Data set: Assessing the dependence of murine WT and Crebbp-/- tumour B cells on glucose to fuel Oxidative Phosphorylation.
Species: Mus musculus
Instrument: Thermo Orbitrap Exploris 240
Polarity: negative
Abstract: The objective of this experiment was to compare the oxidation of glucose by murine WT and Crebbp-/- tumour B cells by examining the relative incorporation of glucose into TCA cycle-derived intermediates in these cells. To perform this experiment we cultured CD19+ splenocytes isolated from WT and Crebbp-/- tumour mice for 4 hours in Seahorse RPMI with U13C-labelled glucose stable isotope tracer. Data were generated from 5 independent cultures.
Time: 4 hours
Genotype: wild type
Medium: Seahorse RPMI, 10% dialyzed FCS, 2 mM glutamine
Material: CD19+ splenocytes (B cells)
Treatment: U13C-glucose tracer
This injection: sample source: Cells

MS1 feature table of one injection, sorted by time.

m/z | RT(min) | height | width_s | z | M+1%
572.080 | 7.34 | 1.0e5 | 9 | 1 | 26
479.924 | 7.34 | 7.9e4 | 7 | - | -
629.089 | 7.34 | 6.9e4 | 5 | - | -
484.087 | 7.34 | 3.6e4 | 4 | - | -
135.045 | 7.34 | 3.3e4 | 182 | - | -
273.000 | 7.36 | 1.5e5 | 18 | - | -
732.122 | 7.36 | 1.4e5 | 14 | - | -
419.957 | 7.36 | 7.4e4 | 7 | - | -
796.213 | 7.36 | 7.0e4 | 5 | - | -
808.118 | 7.36 | 4.0e4 | 10 | - | -
492.042 | 7.37 | 1.4e5 | 15 | - | -
309.088 | 7.37 | 1.1e5 | 19 | - | -
94.066 | 7.37 | 9.2e4 | 156 | - | -
586.128 | 7.37 | 7.6e4 | 14 | - | -
304.980 | 7.37 | 6.1e4 | 15 | - | -
710.139 | 7.39 | 3.1e5 | 12 | - | -
414.065 | 7.39 | 1.2e5 | 15 | - | -
587.120 | 7.39 | 1.1e5 | 13 | - | -
523.028 | 7.39 | 9.8e4 | 13 | - | -
312.087 | 7.39 | 8.2e4 | 19 | - | -
191.035 | 7.39 | 7.3e4 | 62 | - | -
341.979 | 7.39 | 4.5e4 | 14 | - | -
396.006 | 7.39 | 4.2e4 | 13 | - | -
472.014 | 7.39 | 3.7e4 | 12 | - | -
597.028 | 7.39 | 3.5e4 | 8 | - | -
401.946 | 7.40 | 1.3e5 | 15 | - | -
896.078 | 7.40 | 1.2e5 | 9 | 1 | 22
506.218 | 7.40 | 6.7e4 | 22 | - | -
298.024 | 7.40 | 5.5e4 | 13 | - | -
250.021 | 7.40 | 5.3e4 | 10 | - | -
126.056 | 7.40 | 4.1e4 | 210 | - | -
771.063 | 7.42 | 2.8e5 | 9 | 1 | 17
125.007 | 7.42 | 2.6e5 | 10 | - | -
316.034 | 7.42 | 2.6e5 | 15 | 1 | 11
165.058 | 7.42 | 1.0e5 | 13 | - | -
885.087 | 7.42 | 9.1e4 | 6 | 1 | 62
792.118 | 7.42 | 6.5e4 | 6 | 2 | 67
822.579 | 7.42 | 4.6e4 | 4 | - | -
224.028 | 7.42 | 4.1e4 | 147 | - | -
536.997 | 7.42 | 4.1e4 | 12 | - | -
753.073 | 7.42 | 3.8e4 | 5 | - | -
874.096 | 7.43 | 6.2e5 | 7 | 1 | 26
79.957 | 7.43 | 3.2e5 | 14 | - | -
835.154 | 7.43 | 2.4e5 | 11 | 1 | 32
374.037 | 7.43 | 1.2e5 | 10 | - | -
811.588 | 7.43 | 1.1e5 | 6 | 2 | 55
854.625 | 7.43 | 7.2e4 | 6 | 2 | 59
874.597 | 7.43 | 6.4e4 | 5 | 1 | 61
885.587 | 7.43 | 4.6e4 | 6 | 2 | 122
83.232 | 7.43 | 3.2e4 | 6 | - | -
130.051 | 7.45 | 3.3e5 | 10 | - | -
646.048 | 7.45 | 3.2e5 | 11 | 1 | 14
435.929 | 7.45 | 3.6e4 | 10 | - | -
301.023 | 7.45 | 3.5e4 | 152 | - | -
189.132 | 7.45 | 3.3e4 | 8 | - | -
134.865 | 7.45 | 3.2e4 | 21 | - | -
174.017 | 7.46 | 1.4e5 | 19 | - | -
125.004 | 7.46 | 9.3e4 | 12 | - | -
378.149 | 7.46 | 8.3e4 | 13 | - | -
712.134 | 7.46 | 6.7e4 | 12 | - | -
711.142 | 7.46 | 6.6e4 | 12 | - | -
537.008 | 7.46 | 3.6e4 | 9 | - | -
378.142 | 7.46 | 3.4e4 | 14 | - | -
521.033 | 7.48 | 5.3e5 | 12 | 1 | 11
585.125 | 7.48 | 4.7e5 | 14 | - | -
379.145 | 7.48 | 3.0e5 | 25 | - | -
300.039 | 7.48 | 1.2e5 | 10 | - | -
793.046 | 7.48 | 7.9e4 | 11 | - | -
413.068 | 7.48 | 3.6e4 | 13 | - | -
141.056 | 7.48 | 3.5e4 | 72 | - | -
491.046 | 7.48 | 3.4e4 | 13 | - | -
175.025 | 7.49 | 6.8e5 | 13 | 1 | 7
857.137 | 7.49 | 9.8e4 | 14 | - | -
411.984 | 7.49 | 9.6e4 | 14 | - | -
396.019 | 7.49 | 9.2e4 | 15 | - | -
668.031 | 7.49 | 8.6e4 | 13 | - | -
504.160 | 7.49 | 3.8e4 | 11 | - | -
418.001 | 7.51 | 1.6e5 | 8 | - | -
106.041 | 7.51 | 1.4e5 | 6 | - | -
286.978 | 7.51 | 1.1e5 | 17 | - | -
197.975 | 7.51 | 4.5e4 | 22 | - | -
506.125 | 7.51 | 3.2e4 | 4 | - | -
607.107 | 7.52 | 2.2e5 | 8 | 1 | 17
460.110 | 7.52 | 2.0e5 | 17 | 1 | 16
318.096 | 7.52 | 1.4e5 | 9 | - | -
164.000 | 7.52 | 1.3e5 | 25 | - | -
543.015 | 7.52 | 1.3e5 | 15 | - | -
171.006 | 7.52 | 1.1e5 | 9 | - | -
381.110 | 7.52 | 8.3e4 | 7 | - | -
629.089 | 7.52 | 7.4e4 | 8 | - | -
316.135 | 7.52 | 4.6e4 | 15 | - | -
754.104 | 7.52 | 4.5e4 | 8 | - | -
312.095 | 7.52 | 3.8e4 | 17 | - | -
482.092 | 7.54 | 2.7e5 | 9 | 1 | 12
388.068 | 7.54 | 1.3e5 | 10 | - | -
671.198 | 7.54 | 9.4e4 | 10 | 1 | 26
310.997 | 7.54 | 7.8e4 | 11 | - | -
818.196 | 7.54 | 4.7e4 | 7 | - | -
564.997 | 7.54 | 4.4e4 | 6 | - | -
159.030 | 7.54 | 3.7e4 | 146 | - | -
88.040 | 7.56 | 2.0e5 | 11 | - | -
367.027 | 7.56 | 1.7e5 | 9 | - | -
371.160 | 7.56 | 1.4e5 | 8 | - | -
116.929 | 7.56 | 1.4e5 | 7 | - | -
208.017 | 7.56 | 1.3e5 | 9 | - | -
221.021 | 7.56 | 8.0e4 | 8 | - | -
91.050 | 7.56 | 5.3e4 | 8 | - | -
277.059 | 7.56 | 5.0e4 | 7 | - | -
445.005 | 7.56 | 4.8e4 | 8 | - | -
286.010 | 7.56 | 4.3e4 | 46 | - | -
504.074 | 7.56 | 3.3e4 | 7 | - | -
213.113 | 7.56 | 3.3e4 | 100 | - | -
396.164 | 7.57 | 1.7e5 | 9 | - | -
543.161 | 7.57 | 6.9e4 | 8 | - | -
332.073 | 7.57 | 5.6e4 | 7 | - | -
488.146 | 7.57 | 4.2e4 | 5 | - | -
304.134 | 7.57 | 4.1e4 | 8 | - | -
316.146 | 7.57 | 4.0e4 | 5 | - | -
460.048 | 7.57 | 3.5e4 | 8 | - | -
313.051 | 7.59 | 3.2e5 | 14 | - | -
546.183 | 7.59 | 1.1e5 | 14 | 1 | 23
693.180 | 7.59 | 6.8e4 | 8 | - | -
341.150 | 7.59 | 6.6e4 | 9 | - | -
130.062 | 7.59 | 5.5e4 | 7 | - | -
303.122 | 7.59 | 3.9e4 | 8 | - | -
284.053 | 7.59 | 3.8e4 | 65 | - | -
375.950 | 7.60 | 2.6e5 | 15 | - | -
117.929 | 7.60 | 9.2e4 | 6 | - | -
285.002 | 7.60 | 7.9e4 | 11 | - | -
250.064 | 7.60 | 5.6e4 | 10 | - | -
220.050 | 7.60 | 4.7e4 | 6 | - | -
229.972 | 7.60 | 4.6e4 | 12 | - | -
607.252 | 7.60 | 4.4e4 | 9 | - | -
377.946 | 7.60 | 3.8e4 | 16 | - | -
243.966 | 7.60 | 3.5e4 | 11 | - | -
355.182 | 7.62 | 1.8e5 | 11 | - | -
145.030 | 7.62 | 3.8e4 | 10 | - | -
353.043 | 7.63 | 7.0e4 | 11 | - | -
568.165 | 7.63 | 4.4e4 | 10 | - | -
378.146 | 7.65 | 4.2e4 | 10 | - | -
376.949 | 7.65 | 3.8e4 | 15 | - | -
305.010 | 7.65 | 3.3e4 | 7 | - | -
122.968 | 7.66 | 6.5e4 | 12 | - | -
312.011 | 7.68 | 7.5e4 | 9 | - | -
210.932 | 7.68 | 5.4e4 | 12 | - | -
269.964 | 7.68 | 4.5e4 | 10 | - | -
246.057 | 7.68 | 3.7e4 | 22 | - | -
377.142 | 7.70 | 2.7e5 | 14 | - | -
355.098 | 7.70 | 1.5e5 | 10 | - | -
118.051 | 7.70 | 8.8e4 | 34 | - | -
421.168 | 7.70 | 6.5e4 | 15 | - | -
319.100 | 7.70 | 4.4e4 | 7 | - | -
292.016 | 7.70 | 4.2e4 | 9 | - | -
220.936 | 7.70 | 3.7e4 | 10 | - | -
294.096 | 7.70 | 3.7e4 | 6 | - | -
250.037 | 7.71 | 1.5e5 | 12 | - | -
272.019 | 7.71 | 9.3e4 | 10 | - | -
290.029 | 7.71 | 7.4e4 | 11 | - | -
233.924 | 7.71 | 5.8e4 | 16 | - | -
470.009 | 7.71 | 5.1e4 | 12 | - | -
155.947 | 7.71 | 4.6e4 | 12 | - | -
305.994 | 7.71 | 4.6e4 | 10 | - | -
297.056 | 7.71 | 4.5e4 | 7 | - | -
240.022 | 7.71 | 4.0e4 | 30 | - | -
162.960 | 7.71 | 4.0e4 | 11 | - | -
222.915 | 7.71 | 3.9e4 | 9 | - | -
228.932 | 7.71 | 3.6e4 | 8 | - | -
632.256 | 7.71 | 3.4e4 | 14 | - | -
491.991 | 7.71 | 3.2e4 | 9 | - | -
206.047 | 7.73 | 3.9e5 | 14 | - | -
154.947 | 7.73 | 3.3e5 | 13 | - | -
343.063 | 7.73 | 1.3e5 | 11 | - | -
174.955 | 7.73 | 1.3e5 | 13 | - | -
276.932 | 7.73 | 1.1e5 | 32 | - | -
281.978 | 7.73 | 1.0e5 | 8 | - | -
108.013 | 7.73 | 7.6e4 | 8 | - | -
298.914 | 7.73 | 6.6e4 | 10 | - | -
410.042 | 7.73 | 4.1e4 | 32 | - | -
286.912 | 7.73 | 3.6e4 | 14 | - | -
232.925 | 7.74 | 3.8e5 | 15 | - | -
173.958 | 7.74 | 1.9e5 | 14 | 1 | 16
208.935 | 7.74 | 1.2e5 | 16 | - | -
444.199 | 7.74 | 4.5e4 | 47 | - | -
331.145 | 7.76 | 2.0e5 | 8 | - | -
167.054 | 7.76 | 4.8e4 | 25 | - | -
288.058 | 7.76 | 4.6e4 | 12 | - | -
396.080 | 7.76 | 3.6e4 | 7 | - | -
201.071 | 7.76 | 3.5e4 | 30 | - | -
154.062 | 7.77 | 1.2e5 | 25 | - | -
276.064 | 7.77 | 3.9e4 | 4 | - | -
350.079 | 7.77 | 3.3e4 | 10 | - | -
207.036 | 7.79 | 1.8e5 | 12 | - | -
320.026 | 7.79 | 1.3e5 | 10 | 1 | 31
356.087 | 7.79 | 1.1e5 | 11 | - | -
273.008 | 7.79 | 6.5e4 | 11 | - | -
589.220 | 7.79 | 5.2e4 | 10 | - | -
334.105 | 7.80 | 4.2e5 | 11 | 1 | 11
567.238 | 7.80 | 1.7e5 | 10 | 1 | 23
292.059 | 7.80 | 1.7e5 | 8 | - | -
397.004 | 7.80 | 1.6e5 | 9 | 1 | 15
201.019 | 7.80 | 1.0e5 | 10 | - | -
503.146 | 7.80 | 8.5e4 | 8 | - | -
229.044 | 7.80 | 6.4e4 | 9 | - | -
538.101 | 7.80 | 4.9e4 | 10 | - | -
298.046 | 7.80 | 4.4e4 | 147 | - | -
358.146 | 7.80 | 4.1e4 | 8 | - | -
502.156 | 7.80 | 4.0e4 | 7 | - | -
241.012 | 7.80 | 4.0e4 | 13 | - | -
272.883 | 7.82 | 5.1e5 | 4 | - | -
195.906 | 7.82 | 3.5e5 | 4 | - | -
481.164 | 7.82 | 9.5e4 | 7 | - | -
366.035 | 7.82 | 6.1e4 | 7 | - | -
341.009 | 7.82 | 5.1e4 | 7 | - | -
378.994 | 7.82 | 4.6e4 | 10 | - | -
230.039 | 7.82 | 3.4e4 | 7 | - | -
524.201 | 7.84 | 2.5e5 | 7 | 1 | 16
127.051 | 7.84 | 2.1e5 | 8 | - | -
291.131 | 7.84 | 1.6e5 | 7 | - | -
329.078 | 7.84 | 6.4e4 | 7 | - | -
735.289 | 7.84 | 6.2e4 | 7 | - | -
183.018 | 7.84 | 6.0e4 | 9 | - | -
692.252 | 7.84 | 5.8e4 | 6 | - | -
146.059 | 7.84 | 5.2e4 | 8 | - | -
329.087 | 7.84 | 4.9e4 | 7 | - | -
150.079 | 7.84 | 4.4e4 | 7 | - | -
423.001 | 7.84 | 4.2e4 | 6 | - | -
476.109 | 7.84 | 4.2e4 | 8 | - | -
475.147 | 7.84 | 3.9e4 | 4 | - | -
394.097 | 7.84 | 3.4e4 | 8 | - | -
165.058 | 7.85 | 1.0e5 | 28 | - | -
265.021 | 7.85 | 7.8e4 | 10 | - | -
345.023 | 7.85 | 7.6e4 | 8 | - | -
357.077 | 7.85 | 5.5e4 | 7 | - | -
351.060 | 7.85 | 3.8e4 | 6 | - | -
321.079 | 7.87 | 8.1e4 | 8 | - | -
277.115 | 7.87 | 7.5e4 | 7 | - | -
467.148 | 7.87 | 7.3e4 | 5 | - | -
678.236 | 7.87 | 4.7e4 | 5 | - | -
299.097 | 7.88 | 5.9e5 | 7 | 1 | 11
510.185 | 7.88 | 1.4e5 | 7 | - | -
278.043 | 7.88 | 3.7e4 | 7 | - | -
489.131 | 7.88 | 3.6e4 | 5 | - | -
721.273 | 7.88 | 3.5e4 | 6 | - | -
514.107 | 7.88 | 3.4e4 | 7 | - | -
315.063 | 7.88 | 3.4e4 | 6 | - | -
113.036 | 7.90 | 3.5e5 | 9 | - | -
553.222 | 7.90 | 9.2e4 | 8 | - | -
181.014 | 7.90 | 4.3e4 | 59 | - | -
251.005 | 7.90 | 4.3e4 | 7 | - | -
317.130 | 7.90 | 4.0e4 | 7 | - | -
453.133 | 7.90 | 4.0e4 | 4 | - | -
263.100 | 7.90 | 3.5e4 | 4 | - | -
342.134 | 7.91 | 4.6e5 | 8 | 1 | 12
285.082 | 7.91 | 3.3e5 | 7 | 1 | 8
153.028 | 7.91 | 1.7e5 | 8 | - | -
496.169 | 7.91 | 6.7e4 | 6 | - | -
331.008 | 7.91 | 3.3e4 | 5 | - | -
346.056 | 7.93 | 6.3e5 | 14 | 1 | 14
320.090 | 7.93 | 2.5e5 | 9 | - | -
351.073 | 7.93 | 1.8e5 | 13 | 1 | 17
195.051 | 7.93 | 1.8e5 | 37 | - | -
95.025 | 7.93 | 7.6e4 | 23 | - | -
306.011 | 7.93 | 7.5e4 | 9 | - | -
342.072 | 7.93 | 7.4e4 | 7 | - | -
557.144 | 7.93 | 7.3e4 | 8 | - | -
187.004 | 7.93 | 7.2e4 | 7 | - | -
307.064 | 7.93 | 4.8e4 | 5 | - | -
258.992 | 7.93 | 4.6e4 | 8 | - | -
300.081 | 7.93 | 4.1e4 | 7 | - | -
314.097 | 7.93 | 3.5e4 | 7 | - | -
382.989 | 7.95 | 1.2e5 | 9 | - | -
193.021 | 7.95 | 1.2e5 | 8 | - | -
368.038 | 7.95 | 6.6e4 | 12 | - | -
258.921 | 7.96 | 7.2e4 | 33 | - | -
272.019 | 7.98 | 6.6e4 | 12 | - | -
341.109 | 7.98 | 5.0e4 | 8 | - | -
220.936 | 7.98 | 3.4e4 | 14 | - | -
155.947 | 7.98 | 3.3e4 | 11 | - | -
336.898 | 7.99 | 9.2e4 | 43 | 1 | 29
312.011 | 7.99 | 5.5e4 | 10 | - | -
662.102 | 8.01 | 2.0e5 | 13 | 1 | 32
411.090 | 8.01 | 6.8e4 | 13 | - | -
310.902 | 8.01 | 6.2e4 | 8 | - | -
313.931 | 8.01 | 6.0e4 | 12 | - | -
116.929 | 8.02 | 6.3e5 | 3 | - | -
667.119 | 8.02 | 1.4e5 | 11 | 1 | 26
235.954 | 8.02 | 1.2e5 | 30 | - | -
117.929 | 8.02 | 7.7e4 | 7 | - | -
290.029 | 8.02 | 7.2e4 | 11 | - | -
194.940 | 8.02 | 5.4e4 | 12 | - | -
292.891 | 8.02 | 4.7e4 | 8 | - | -
188.939 | 8.02 | 4.1e4 | 30 | - | -
156.943 | 8.02 | 3.9e4 | 31 | - | -
286.912 | 8.02 | 3.9e4 | 10 | - | -
672.135 | 8.02 | 3.5e4 | 10 | - | -
166.957 | 8.02 | 3.5e4 | 9 | - | -
350.860 | 8.02 | 3.2e4 | 7 | - | -
350.040 | 8.04 | 1.7e5 | 8 | - | -
406.902 | 8.04 | 6.7e4 | 17 | - | -
561.128 | 8.04 | 6.2e4 | 7 | - | -
312.972 | 8.04 | 4.5e4 | 19 | - | -
372.022 | 8.04 | 4.4e4 | 7 | - | -
193.014 | 8.04 | 4.3e4 | 33 | - | -
364.985 | 8.04 | 4.3e4 | 24 | - | -
266.038 | 8.04 | 3.7e4 | 34 | - | -
335.902 | 8.04 | 3.6e4 | 27 | - | -
328.046 | 8.04 | 3.5e4 | 7 | - | -
653.140 | 8.04 | 3.5e4 | 7 | - | -
250.948 | 8.04 | 3.3e4 | 10 | - | -
539.146 | 8.05 | 2.2e5 | 13 | 1 | 23
635.143 | 8.05 | 1.4e5 | 7 | - | -
324.094 | 8.05 | 9.3e4 | 8 | - | -
307.074 | 8.05 | 9.2e4 | 10 | - | -
309.087 | 8.05 | 8.5e4 | 10 | - | -
321.130 | 8.05 | 6.8e4 | 9 | - | -
333.075 | 8.05 | 4.8e4 | 11 | - | -
410.050 | 8.05 | 4.7e4 | 11 | - | -
540.054 | 8.05 | 4.4e4 | 13 | - | -
824.248 | 8.05 | 4.3e4 | 7 | - | -
750.235 | 8.05 | 3.5e4 | 11 | - | -
166.059 | 8.05 | 3.2e4 | 7 | - | -
311.093 | 8.07 | 6.3e5 | 10 | 1 | 7
517.164 | 8.07 | 3.0e5 | 12 | 1 | 21
321.087 | 8.07 | 1.9e5 | 11 | - | -
613.160 | 8.07 | 1.5e5 | 7 | 1 | 25
272.089 | 8.07 | 8.8e4 | 10 | - | -
344.023 | 8.07 | 8.1e4 | 7 | - | -
152.535 | 8.07 | 7.5e4 | 10 | - | -
488.027 | 8.07 | 5.9e4 | 8 | - | -
728.252 | 8.07 | 4.7e4 | 9 | - | -
76.520 | 8.07 | 4.0e4 | 10 | - | -
431.091 | 8.07 | 3.3e4 | 7 | - | -
99.045 | 8.09 | 1.0e5 | 18 | - | -
657.125 | 8.09 | 5.5e4 | 8 | - | -
344.032 | 8.09 | 5.4e4 | 10 | - | -
846.231 | 8.09 | 3.3e4 | 6 | - | -
116.929 | 8.10 | 5.3e5 | 4 | - | -
272.883 | 8.10 | 2.2e5 | 5 | - | -
165.058 | 8.10 | 8.3e4 | 4 | - | -
310.090 | 8.10 | 3.5e4 | 9 | - | -
344.978 | 8.10 | 3.3e4 | 115 | - | -
304.061 | 8.12 | 1.2e5 | 15 | - | -
708.182 | 8.12 | 5.4e4 | 11 | - | -
519.075 | 8.12 | 5.0e4 | 7 | - | -
426.035 | 8.12 | 3.6e4 | 8 | - | -
91.022 | 8.13 | 4.6e5 | 66 | - | -
379.116 | 8.13 | 2.8e5 | 17 | 1 | 15
475.111 | 8.13 | 2.0e5 | 11 | 1 | 15
497.093 | 8.13 | 1.7e5 | 11 | - | -
305.045 | 8.13 | 8.5e4 | 14 | - | -
461.160 | 8.13 | 4.9e4 | 64 | - | -
515.091 | 8.13 | 4.0e4 | 10 | - | -
453.136 | 8.13 | 3.4e4 | 6 | - | -
188.056 | 8.15 | 7.6e4 | 14 | - | -
491.076 | 8.15 | 5.3e4 | 10 | - | -
282.995 | 8.15 | 4.2e4 | 120 | - | -
539.085 | 8.15 | 4.2e4 | 15 | - | -
188.963 | 8.16 | 4.5e4 | 9 | - | -
235.170 | 8.16 | 4.0e4 | 255 | - | -
526.157 | 8.16 | 3.9e4 | 7 | - | -
353.028 | 8.18 | 1.4e5 | 11 | - | -
184.002 | 8.18 | 8.7e4 | 14 | - | -
169.031 | 8.18 | 8.2e4 | 14 | - | -
192.023 | 8.18 | 6.6e4 | 33 | - | -
266.940 | 8.18 | 5.8e4 | 8 | - | -
717.187 | 8.18 | 5.4e4 | 9 | - | -
477.093 | 8.18 | 4.9e4 | 12 | - | -
265.148 | 8.18 | 4.4e4 | 42 | - | -
522.062 | 8.18 | 4.3e4 | 9 | - | -
94.030 | 8.18 | 4.3e4 | 506 | - | -
241.144 | 8.18 | 4.2e4 | 47 | - | -
186.041 | 8.18 | 4.2e4 | 19 | - | -
542.144 | 8.18 | 3.8e4 | 6 | - | -
297.153 | 8.18 | 3.6e4 | 48 | - | -
128.035 | 8.19 | 6.8e5 | 12 | 1 | 7
331.046 | 8.19 | 2.9e5 | 9 | 1 | 17
568.222 | 8.19 | 1.7e5 | 12 | 1 | 28
293.099 | 8.19 | 1.7e5 | 8 | - | -
484.116 | 8.19 | 1.4e5 | 8 | - | -
506.098 | 8.19 | 1.3e5 | 8 | 1 | 25
280.020 | 8.19 | 1.3e5 | 6 | - | -
250.020 | 8.19 | 1.2e5 | 10 | - | -
500.081 | 8.19 | 1.0e5 | 8 | - | -
147.043 | 8.19 | 9.6e4 | 8 | - | -
266.005 | 8.19 | 9.5e4 | 12 | - | -
322.073 | 8.19 | 7.9e4 | 7 | - | -
478.099 | 8.19 | 7.4e4 | 6 | - | -
261.073 | 8.19 | 7.1e4 | 8 | - | -
186.026 | 8.19 | 5.5e4 | 14 | - | -
121.041 | 8.19 | 4.8e4 | 37 | - | -
326.125 | 8.19 | 4.6e4 | 20 | - | -
689.187 | 8.19 | 4.1e4 | 5 | - | -
423.985 | 8.19 | 4.0e4 | 10 | - | -
484.104 | 8.19 | 3.8e4 | 6 | - | -
435.040 | 8.19 | 3.6e4 | 7 | - | -
258.038 | 8.19 | 3.6e4 | 4 | - | -
809.155 | 8.19 | 3.5e4 | 6 | - | -
244.023 | 8.19 | 3.3e4 | 9 | - | -
102.056 | 8.21 | 6.2e5 | 14 | 1 | 5
526.169 | 8.21 | 4.9e5 | 10 | 1 | 25
